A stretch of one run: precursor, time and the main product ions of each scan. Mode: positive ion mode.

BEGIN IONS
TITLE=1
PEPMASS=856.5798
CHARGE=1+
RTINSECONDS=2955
184.056 999
END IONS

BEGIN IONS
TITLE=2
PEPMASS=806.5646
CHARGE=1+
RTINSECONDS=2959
791.681 148
710.429 45
651.689 80
623.603 200
186.003 45
184.882 121
183.953 999
END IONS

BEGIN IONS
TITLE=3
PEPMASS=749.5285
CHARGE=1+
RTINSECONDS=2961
732.692 649
731.762 292
690.630 100
652.574 130
651.536 437
623.637 106
610.811 124
603.761 151
577.587 196
482.325 136
481.439 151
392.350 413
366.336 113
364.421 270
348.167 155
341.318 208
184.070 999
170.003 107
END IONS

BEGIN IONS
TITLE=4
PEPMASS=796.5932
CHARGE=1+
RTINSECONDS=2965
778.772 46
751.561 57
625.519 107
579.582 999
578.657 270
577.595 98
END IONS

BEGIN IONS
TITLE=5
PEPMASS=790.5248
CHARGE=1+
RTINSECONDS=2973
790.519 716
772.657 103
692.697 838
653.668 999
652.617 123
650.649 310
649.654 895
648.535 147
610.738 178
605.593 105
604.768 94
524.245 320
523.399 188
506.252 114
370.169 122
341.236 136
312.355 245
184.026 101
END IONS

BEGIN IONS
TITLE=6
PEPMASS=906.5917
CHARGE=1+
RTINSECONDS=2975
890.366 43
889.497 233
888.568 130
874.698 45
863.189 49
848.634 464
846.625 75
721.458 50
652.479 50
651.683 152
596.427 119
578.387 40
429.243 76
425.445 49
183.963 999
END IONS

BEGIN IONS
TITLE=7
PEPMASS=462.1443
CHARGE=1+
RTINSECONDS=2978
430.086 234
360.667 41
360.028 999
359.028 378
342.017 659
341.016 206
325.986 69
286.034 43
228.188 43
223.062 47
200.164 41
197.020 89
173.864 41
167.055 51
150.044 78
149.045 154
END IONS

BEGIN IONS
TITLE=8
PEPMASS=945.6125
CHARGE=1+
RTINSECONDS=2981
927.737 71
926.937 83
900.821 46
858.603 345
804.444 60
778.501 75
760.370 999
657.833 41
624.667 48
348.099 54
266.329 46
END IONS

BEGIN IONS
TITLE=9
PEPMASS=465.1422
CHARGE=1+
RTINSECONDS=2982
450.464 51
432.086 329
362.025 999
361.025 359
360.027 216
344.015 626
343.014 259
342.015 113
341.012 91
324.977 84
305.260 46
291.742 51
151.041 91
149.045 201
116.040 44
114.045 44
114.039 44
111.089 44
END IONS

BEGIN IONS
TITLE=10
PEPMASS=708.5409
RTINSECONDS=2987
186.077 101
185.077 246
184.073 999
END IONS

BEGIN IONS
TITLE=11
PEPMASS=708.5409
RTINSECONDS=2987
186.016 123
185.024 309
184.016 999
END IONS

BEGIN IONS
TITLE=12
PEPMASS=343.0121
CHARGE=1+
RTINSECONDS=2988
328.081 122
326.957 999
326.069 174
END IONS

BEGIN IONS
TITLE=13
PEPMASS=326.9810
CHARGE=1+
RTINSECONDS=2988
326.984 999
311.959 7
310.963 9
END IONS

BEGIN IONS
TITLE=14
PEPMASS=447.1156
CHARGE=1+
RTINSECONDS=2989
361.025 999
360.028 123
359.027 181
344.990 49
343.014 632
342.017 63
341.017 70
326.987 42
325.985 64
324.972 63
227.038 62
225.043 61
167.055 93
151.041 152
150.043 41
149.045 365
149.023 49
END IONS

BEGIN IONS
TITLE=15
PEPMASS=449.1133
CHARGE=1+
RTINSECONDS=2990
433.077 68
363.023 999
362.026 325
361.026 378
360.287 49
355.914 50
345.013 450
344.015 185
343.013 233
341.006 73
328.980 63
245.823 44
227.038 105
169.962 63
151.041 340
150.044 66
149.045 362
END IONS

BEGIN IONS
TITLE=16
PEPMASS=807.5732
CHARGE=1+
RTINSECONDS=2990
790.655 121
790.026 138
728.476 206
719.639 60
667.696 149
651.714 52
611.188 78
594.248 137
523.266 63
386.206 67
241.141 81
184.969 153
184.106 999
166.128 44
END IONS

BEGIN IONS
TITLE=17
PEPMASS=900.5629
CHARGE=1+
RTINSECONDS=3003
883.287 237
882.404 435
881.606 139
841.857 287
836.703 557
813.431 576
809.667 171
802.653 486
798.627 202
759.647 140
717.588 119
716.301 633
715.496 999
704.320 136
615.275 226
572.310 158
542.299 244
249.972 202
END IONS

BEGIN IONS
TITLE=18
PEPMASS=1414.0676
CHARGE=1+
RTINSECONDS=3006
890.716 68
889.636 49
721.581 148
720.599 128
708.574 200
707.578 999
706.599 866
END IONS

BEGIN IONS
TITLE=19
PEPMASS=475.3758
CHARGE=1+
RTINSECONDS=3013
458.336 202
392.288 132
208.069 118
149.023 999
END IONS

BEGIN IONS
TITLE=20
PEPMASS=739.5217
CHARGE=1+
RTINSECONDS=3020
723.718 194
722.672 556
721.522 999
712.655 230
711.774 902
684.251 197
665.405 203
598.663 437
558.581 216
523.750 274
483.551 333
472.224 300
455.312 884
430.276 236
429.350 453
399.259 378
342.344 272
318.271 196
END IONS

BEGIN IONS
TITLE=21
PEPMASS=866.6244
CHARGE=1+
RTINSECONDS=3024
848.607 486
821.632 56
808.579 999
807.665 258
684.532 41
681.634 463
680.507 81
679.584 58
652.602 47
638.383 47
624.455 68
603.614 248
502.478 45
307.236 46
184.041 77
END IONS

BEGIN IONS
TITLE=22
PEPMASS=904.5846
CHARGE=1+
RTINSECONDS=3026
868.787 112
845.655 158
844.484 999
822.541 130
817.419 75
774.647 42
719.698 132
627.558 68
624.565 180
577.618 105
550.438 120
458.388 90
372.157 79
END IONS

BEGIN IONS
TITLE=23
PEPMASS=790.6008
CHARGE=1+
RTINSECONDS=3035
738.578 59
692.552 314
651.503 111
642.184 54
605.542 117
583.526 53
442.665 61
245.895 82
230.127 59
198.189 51
184.073 999
155.010 76
END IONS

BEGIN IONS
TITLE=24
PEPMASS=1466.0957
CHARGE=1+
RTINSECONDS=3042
916.648 56
915.670 46
747.590 158
746.593 118
734.547 257
733.569 999
732.639 835
END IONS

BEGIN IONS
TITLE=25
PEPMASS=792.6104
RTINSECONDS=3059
770.901 148
610.040 89
509.274 999
465.401 317
247.928 80
217.124 243
END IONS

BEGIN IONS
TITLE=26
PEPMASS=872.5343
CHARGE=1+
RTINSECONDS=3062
673.515 196
651.534 86
222.013 999
124.037 81
120.966 221
END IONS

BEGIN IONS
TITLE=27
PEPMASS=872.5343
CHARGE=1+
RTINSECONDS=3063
771.492 999
673.523 894
651.539 187
221.936 830
END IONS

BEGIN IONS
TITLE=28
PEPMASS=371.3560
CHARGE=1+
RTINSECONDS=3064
287.294 371
262.227 321
261.244 518
260.165 351
258.262 423
249.181 685
245.173 999
235.238 345
234.206 379
216.091 398
205.093 364
204.102 658
190.129 386
175.109 456
163.102 401
148.067 452
135.114 844
126.141 369
END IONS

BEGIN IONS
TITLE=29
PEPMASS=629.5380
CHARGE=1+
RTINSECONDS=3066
611.542 52
537.450 83
407.728 85
395.453 48
345.086 125
344.320 46
343.409 748
342.301 779
341.257 999
285.115 58
271.175 251
171.010 51
END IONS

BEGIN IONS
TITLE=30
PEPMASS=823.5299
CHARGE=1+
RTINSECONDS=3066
651.522 200
629.540 69
342.308 47
197.006 112
196.006 140
195.002 999
END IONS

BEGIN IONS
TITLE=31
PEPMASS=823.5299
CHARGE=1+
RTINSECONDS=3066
651.557 999
650.588 118
649.554 115
629.602 66
194.937 62
END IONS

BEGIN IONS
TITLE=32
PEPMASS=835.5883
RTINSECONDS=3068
749.560 66
737.844 59
652.387 70
650.681 655
649.684 65
571.715 61
551.522 44
535.361 85
415.231 110
187.115 68
186.094 340
185.031 380
184.043 999
END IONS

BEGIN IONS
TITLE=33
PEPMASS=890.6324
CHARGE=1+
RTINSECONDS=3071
872.810 90
847.765 62
832.550 139
831.454 562
803.619 60
707.465 999
705.614 137
END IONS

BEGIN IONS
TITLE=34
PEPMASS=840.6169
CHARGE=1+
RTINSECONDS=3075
732.552 62
657.383 859
655.546 129
495.378 53
378.317 62
342.305 70
275.197 51
235.067 59
225.921 58
218.057 104
207.052 79
184.073 999
181.971 50
177.937 50
END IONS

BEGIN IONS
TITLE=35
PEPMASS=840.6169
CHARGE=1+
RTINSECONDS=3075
782.589 73
781.432 534
742.609 86
699.543 106
657.499 338
655.544 999
654.606 160
653.534 283
184.071 67
END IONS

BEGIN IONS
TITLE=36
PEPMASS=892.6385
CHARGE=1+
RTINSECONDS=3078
874.617 80
834.532 999
833.020 63
805.451 98
794.554 69
709.480 133
708.435 45
707.573 228
626.423 49
564.353 156
END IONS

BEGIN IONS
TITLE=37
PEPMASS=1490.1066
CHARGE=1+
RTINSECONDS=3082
1431.168 65
941.679 60
915.760 53
772.595 132
758.600 999
746.614 152
732.598 939
END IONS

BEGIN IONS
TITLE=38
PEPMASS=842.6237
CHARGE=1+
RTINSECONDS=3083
824.735 452
795.483 151
786.109 504
783.645 999
773.773 261
771.112 211
757.814 209
744.700 194
741.535 167
706.611 446
671.565 183
651.797 218
624.643 298
623.561 682
514.238 263
458.273 333
397.433 365
283.346 478
END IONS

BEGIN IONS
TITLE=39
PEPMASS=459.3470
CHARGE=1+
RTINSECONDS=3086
442.301 999
406.249 149
376.340 722
331.273 50
254.192 110
207.050 70
206.017 372
170.073 193
END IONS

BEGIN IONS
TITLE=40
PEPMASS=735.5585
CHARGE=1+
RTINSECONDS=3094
186.077 230
185.076 318
184.073 999
END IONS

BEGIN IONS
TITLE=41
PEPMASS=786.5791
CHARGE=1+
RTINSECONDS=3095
187.080 96
186.077 426
185.076 426
184.073 999
END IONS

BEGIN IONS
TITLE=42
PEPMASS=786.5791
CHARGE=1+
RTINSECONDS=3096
619.632 73
548.537 63
501.350 58
498.427 45
188.015 60
187.080 220
185.956 584
185.071 344
184.037 999
END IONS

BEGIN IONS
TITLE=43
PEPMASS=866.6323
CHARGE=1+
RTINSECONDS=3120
808.447 204
807.504 593
806.484 55
725.658 89
684.491 130
683.562 999
681.439 150
509.531 65
468.348 115
377.283 61
183.997 218
END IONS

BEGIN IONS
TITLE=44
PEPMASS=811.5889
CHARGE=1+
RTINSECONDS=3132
186.077 216
185.077 305
184.073 999
END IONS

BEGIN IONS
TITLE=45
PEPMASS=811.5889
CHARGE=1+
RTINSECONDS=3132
713.698 68
186.036 328
185.069 448
183.973 999
END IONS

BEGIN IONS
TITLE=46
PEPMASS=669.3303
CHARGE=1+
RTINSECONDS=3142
652.449 739
622.587 782
395.371 999
346.334 545
340.371 896
338.284 719
329.334 781
141.185 390
END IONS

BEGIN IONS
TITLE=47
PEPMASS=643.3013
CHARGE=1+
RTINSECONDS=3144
626.095 999
587.534 184
342.169 113
341.081 55
283.326 78
269.180 150
267.333 104
END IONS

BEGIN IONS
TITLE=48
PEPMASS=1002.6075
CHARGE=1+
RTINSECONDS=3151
985.669 156
984.886 688
983.733 461
971.220 755
942.796 103
835.966 178
808.657 999
708.719 183
653.556 560
521.477 51
425.404 177
404.192 100
389.245 457
355.260 204
313.340 582
308.229 125
215.248 352
END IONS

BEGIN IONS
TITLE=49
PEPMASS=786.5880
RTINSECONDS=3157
743.550 505
663.551 99
645.596 225
448.890 50
186.071 94
185.045 260
183.998 999
END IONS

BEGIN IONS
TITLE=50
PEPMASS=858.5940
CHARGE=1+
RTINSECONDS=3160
799.901 57
771.461 505
760.657 86
673.634 999
652.558 43
651.568 250
207.989 125
184.050 667
END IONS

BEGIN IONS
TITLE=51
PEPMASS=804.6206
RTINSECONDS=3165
786.674 489
761.404 307
749.395 999
748.597 138
745.444 885
667.622 274
663.787 284
649.592 163
621.649 221
548.391 172
538.136 121
464.330 86
447.533 62
387.203 157
342.033 143
184.210 47
END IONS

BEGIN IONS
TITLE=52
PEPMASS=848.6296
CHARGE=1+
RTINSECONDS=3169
718.259 67
707.399 695
574.571 82
570.160 77
515.053 65
413.143 96
400.309 61
395.131 208
365.178 61
184.073 999
176.957 59
124.998 87
104.982 63
END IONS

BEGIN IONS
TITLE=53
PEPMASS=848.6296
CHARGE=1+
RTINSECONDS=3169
830.613 107
821.826 72
821.210 112
805.599 452
789.385 48
726.465 80
725.594 58
707.613 999
665.804 117
651.638 172
625.505 68
623.686 103
582.282 94
464.433 89
428.295 149
374.334 112
341.309 55
END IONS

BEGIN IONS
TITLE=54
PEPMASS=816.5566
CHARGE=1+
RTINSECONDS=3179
718.541 123
676.515 72
675.566 999
END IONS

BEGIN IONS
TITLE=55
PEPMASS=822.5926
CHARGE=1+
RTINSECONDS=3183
766.509 75
763.468 367
185.026 157
183.958 999
END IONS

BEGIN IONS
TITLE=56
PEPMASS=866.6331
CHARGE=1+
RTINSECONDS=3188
849.664 184
848.201 260
830.523 175
823.690 142
806.573 549
784.404 224
742.675 132
732.193 170
726.881 147
725.630 999
716.072 132
683.594 120
681.743 231
659.694 136
562.510 117
528.784 326
430.239 198
260.167 253
END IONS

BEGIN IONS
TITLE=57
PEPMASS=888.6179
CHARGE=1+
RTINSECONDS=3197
871.179 52
870.483 166
845.535 52
829.589 57
828.906 64
825.789 42
806.651 999
747.611 44
703.625 441
628.625 82
606.707 127
284.058 67
283.073 160
262.137 92
END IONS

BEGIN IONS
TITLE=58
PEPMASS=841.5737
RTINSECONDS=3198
823.636 165
785.467 472
743.444 800
656.448 999
535.486 187
410.284 339
185.070 172
END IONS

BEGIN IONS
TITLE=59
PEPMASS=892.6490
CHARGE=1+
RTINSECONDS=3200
875.440 51
874.594 77
834.498 95
833.317 952
810.599 317
807.783 40
805.518 96
794.609 98
709.428 999
707.614 272
653.723 255
651.718 59
564.296 217
521.283 102
385.245 86
END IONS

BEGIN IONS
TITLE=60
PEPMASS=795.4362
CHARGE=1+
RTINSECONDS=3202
186.077 223
185.076 304
184.073 999
END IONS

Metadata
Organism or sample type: Mus musculus
Instrument: LTQ Orbitrap Velos
Strain: C57BL/6J
Method: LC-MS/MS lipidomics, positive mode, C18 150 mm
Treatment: mock (PBS)
Extract: MPLEx chloroform/methanol, lipid phase
Time: 4 days
Material: brain cortex
Dataset: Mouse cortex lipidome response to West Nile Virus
